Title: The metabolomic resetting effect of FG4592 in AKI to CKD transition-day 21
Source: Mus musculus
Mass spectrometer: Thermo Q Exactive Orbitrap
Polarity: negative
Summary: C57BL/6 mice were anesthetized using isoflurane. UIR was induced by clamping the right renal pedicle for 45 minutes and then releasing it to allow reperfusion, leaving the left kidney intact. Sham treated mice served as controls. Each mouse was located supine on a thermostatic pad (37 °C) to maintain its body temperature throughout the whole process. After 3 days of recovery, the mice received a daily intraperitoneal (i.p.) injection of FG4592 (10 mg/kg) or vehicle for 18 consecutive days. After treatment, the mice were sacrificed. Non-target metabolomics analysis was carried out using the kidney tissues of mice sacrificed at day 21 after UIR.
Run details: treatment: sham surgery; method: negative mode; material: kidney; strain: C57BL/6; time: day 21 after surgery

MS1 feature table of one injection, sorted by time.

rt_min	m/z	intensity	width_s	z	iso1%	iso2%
5.45	206.997	3.8e4	8	-	-	-
5.45	150.041	3.5e4	8	-	-	-
5.45	229.119	2.5e4	7	-	-	-
5.45	184.097	2.4e4	5	-	-	-
5.45	213.124	2.4e4	18	-	-	-
5.45	244.066	2.2e4	6	-	-	-
5.45	238.913	2.2e4	20	-	-	-
5.45	274.094	2.2e5	15	1	16	-
5.45	278.053	1.9e5	9	-	-	-
5.45	246.994	1.9e5	4	-	-	-
5.45	195.050	1.6e5	11	-	-	-
5.45	294.030	1.6e5	8	1	12	-
5.45	232.059	1.4e5	8	-	-	-
5.45	218.103	1.4e5	12	1	11	-
5.45	210.931	1.2e5	6	-	-	-
5.45	338.038	7.9e4	4	-	-	-
5.45	431.077	7.2e4	6	-	-	-
5.45	192.911	7.0e4	27	-	-	-
5.45	397.126	6.1e4	5	1	33	-
5.45	231.932	5.0e4	7	-	-	-
5.45	210.077	4.7e4	11	-	-	-
5.45	132.922	4.4e4	6	-	-	-
5.45	269.015	4.3e4	7	-	-	-
5.45	100.932	4.1e4	4	-	-	-
5.45	282.971	3.9e4	2	-	-	-
5.45	175.060	3.8e4	8	-	-	-
5.45	421.048	3.7e4	3	-	-	-
5.45	344.136	3.5e4	3	-	-	-
5.45	365.003	3.3e4	6	-	-	-
5.45	433.072	2.8e4	5	-	-	-
5.45	155.865	2.7e4	3	-	-	-
5.45	363.082	2.6e4	9	-	-	-
5.45	362.018	2.3e4	8	-	-	-
5.46	115.919	3.8e5	3	-	-	-
5.46	263.997	9.7e4	5	-	-	-
5.46	312.003	7.2e4	9	-	-	-
5.46	174.022	7.1e4	7	-	-	-
5.46	308.099	6.2e4	10	-	-	-
5.46	232.119	5.3e4	5	-	-	-
5.46	466.173	5.1e4	5	-	-	-
5.46	191.082	5.0e4	3	-	-	-
5.46	196.903	4.9e4	30	-	-	-
5.46	377.087	4.2e4	5	-	-	-
5.46	116.920	4.0e4	8	-	-	-
5.46	336.063	3.9e4	3	-	-	-
5.46	119.049	3.6e4	4	-	-	-
5.46	153.867	3.3e4	11	-	-	-
5.46	209.934	3.3e4	5	-	-	-
5.46	413.104	3.0e4	3	-	-	-
5.46	359.097	2.9e4	3	-	-	-
5.46	313.999	2.8e4	9	-	-	-
5.46	280.050	2.8e4	8	-	-	-
5.46	316.891	2.7e4	17	-	-	-
5.46	349.151	2.4e4	6	-	-	-
5.46	279.040	2.3e4	5	-	-	-
5.46	152.045	2.3e4	23	-	-	-
5.48	121.028	2.9e5	19	-	-	-
5.48	180.033	6.6e4	10	-	-	-
5.48	292.120	3.5e4	6	-	-	-
5.48	321.113	2.6e4	2	-	-	-
5.48	346.040	2.6e4	10	-	-	-
5.49	300.182	1.3e5	4	-	-	-
5.49	296.101	1.1e5	4	-	-	-
5.49	346.065	4.7e4	2	-	-	-
5.49	284.066	3.2e4	4	-	-	-
5.49	319.046	2.5e4	3	-	-	-
5.49	166.017	2.2e4	4	-	-	-
5.49	142.050	2.9e5	26	-	-	-
5.49	131.034	2.1e5	32	-	-	-
5.49	176.057	6.2e4	6	-	-	-
5.49	247.963	3.2e4	28	-	-	-
5.49	367.030	2.5e4	2	-	-	-
5.49	404.157	2.3e4	3	-	-	-
5.51	364.090	3.1e5	9	1	13	-
5.51	339.067	2.0e5	10	1	15	-
5.51	115.039	1.3e5	624	-	-	-
5.51	338.074	8.1e4	10	-	-	-
5.51	358.152	3.4e4	4	-	-	-
5.51	220.082	2.5e4	9	-	-	-
5.51	237.871	2.2e4	26	-	-	-
5.52	384.016	2.8e4	4	-	-	-
5.52	163.003	2.3e4	49	-	-	-
5.52	385.055	2.3e4	4	-	-	-
5.52	288.937	3.5e4	16	-	-	-
5.53	436.174	7.7e4	5	1	27	-
5.54	281.108	1.1e5	12	-	-	-
5.54	232.028	5.4e4	8	-	-	-
5.54	283.104	2.2e4	16	-	-	-
5.54	264.001	3.0e4	4	-	-	-
5.55	263.024	3.6e4	7	-	-	-
5.55	261.979	2.2e4	7	-	-	-
5.56	230.049	2.7e4	9	-	-	-
5.56	263.098	2.0e5	13	-	-	-
5.56	199.007	3.8e4	8	-	-	-
5.56	209.045	2.6e4	8	-	-	-
5.57	293.055	6.7e4	3	-	-	-
5.57	188.002	4.1e4	9	-	-	-
5.57	322.036	2.8e4	3	-	-	-
5.57	341.085	3.0e4	3	-	-	-
5.57	295.017	2.4e4	2	-	-	-
